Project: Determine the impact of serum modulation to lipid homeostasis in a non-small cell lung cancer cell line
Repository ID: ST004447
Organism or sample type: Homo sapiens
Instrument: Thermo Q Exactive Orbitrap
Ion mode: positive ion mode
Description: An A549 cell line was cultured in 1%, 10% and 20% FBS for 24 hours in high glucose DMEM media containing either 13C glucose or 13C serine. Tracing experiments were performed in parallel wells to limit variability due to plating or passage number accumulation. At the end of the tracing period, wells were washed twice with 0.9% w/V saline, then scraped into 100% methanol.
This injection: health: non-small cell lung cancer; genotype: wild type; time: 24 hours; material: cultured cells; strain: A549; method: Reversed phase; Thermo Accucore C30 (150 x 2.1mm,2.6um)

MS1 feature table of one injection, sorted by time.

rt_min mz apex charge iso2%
19.08 552.274 1.1e5 - -
19.08 419.315 1.0e5 - -
19.08 364.261 1.7e5 - -
19.09 622.649 4.1e5 1 -
19.09 827.635 2.9e5 - -
19.09 567.539 2.4e5 1 -
19.09 477.478 2.2e5 - -
19.09 523.472 2.1e5 - -
19.09 846.636 1.5e5 - -
19.09 285.184 1.5e5 - -
19.09 832.653 1.5e5 - -
19.09 780.211 1.2e5 - -
19.10 747.679 5.5e5 - -
19.10 742.574 3.9e5 1 -
19.10 571.552 3.7e5 1 -
19.10 569.545 3.5e5 1 -
19.10 558.509 2.5e5 - -
19.10 577.574 2.5e5 - -
19.10 581.585 2.4e5 - -
19.10 579.580 2.4e5 - -
19.10 874.311 1.9e5 - -
19.10 770.685 1.9e5 - -
19.10 700.572 1.7e5 - -
19.10 315.195 1.3e5 - -
19.11 783.571 5.1e5 - -
19.11 573.559 2.8e5 - -
19.11 773.694 1.9e5 - -
19.11 563.465 1.1e5 - -
19.12 764.665 6.3e5 - -
19.12 767.675 4.5e5 - -
19.12 575.565 2.5e5 - -
19.12 891.338 2.2e5 - -
19.12 790.589 2.1e5 - -
19.12 787.673 1.8e5 - -
19.12 583.592 1.5e5 - -
19.13 698.255 6.0e5 1 34
19.13 766.672 2.5e5 - -
19.13 871.671 2.5e5 - -
19.13 790.514 1.7e5 - -
19.13 972.248 1.2e5 - -
19.13 549.535 1.2e5 - -
19.13 699.597 1.1e5 - -
19.14 611.540 8.3e5 1 -
19.14 769.683 3.9e5 - -
19.14 592.551 3.0e5 - -
19.14 1115.353 3.0e5 - -
19.14 590.544 1.8e5 - -
19.14 879.698 1.7e5 - -
19.14 875.684 1.3e5 - -
19.15 769.591 1.0e6 - -
19.15 595.562 7.9e5 1 -
19.15 826.631 5.1e5 - -
19.15 796.522 4.2e5 1 -
19.15 778.641 4.2e5 - -
19.15 783.660 3.0e5 - -
19.15 771.688 3.0e5 - -
19.15 784.662 2.6e5 - -
19.15 1114.353 2.5e5 - -
19.15 605.595 2.3e5 - -
19.15 743.576 2.3e5 - -
19.15 607.603 1.9e5 - -
19.15 877.690 1.8e5 - -
19.15 392.292 1.7e5 - -
19.15 616.558 1.6e5 - -
19.15 849.670 1.6e5 - -
19.15 313.273 1.6e5 - -
19.15 873.678 1.5e5 - -
19.15 417.729 1.5e5 - -
19.15 549.488 1.5e5 - -
19.15 563.534 1.3e5 - -
19.15 786.668 1.3e5 - -
19.15 908.235 1.1e5 - -
19.16 597.568 8.5e5 1 -
19.16 765.669 7.5e5 - -
19.16 584.524 6.1e5 1 -
19.16 599.575 6.0e5 1 -
19.16 593.555 5.5e5 - -
19.16 869.664 5.0e5 1 -
19.16 314.268 4.3e5 - -
19.16 594.558 3.7e5 - -
19.16 601.582 3.7e5 1 -
19.16 592.490 2.8e5 - -
19.16 591.548 2.7e5 - -
19.16 552.497 2.5e5 - -
19.16 603.589 2.4e5 - -
19.16 828.639 2.3e5 - -
19.16 316.283 2.3e5 - -
19.16 578.513 2.2e5 - -
19.16 670.562 2.2e5 - -
19.16 602.524 2.1e5 - -
19.16 634.540 2.0e5 - -
19.16 782.657 1.8e5 - -
19.16 609.608 1.8e5 - -
19.16 660.556 1.7e5 - -
19.16 852.678 1.6e5 - -
19.16 560.526 1.6e5 - -
19.16 596.222 1.5e5 - -
19.16 777.233 1.4e5 - -
19.16 598.511 1.3e5 - -
19.17 610.540 4.0e5 - -
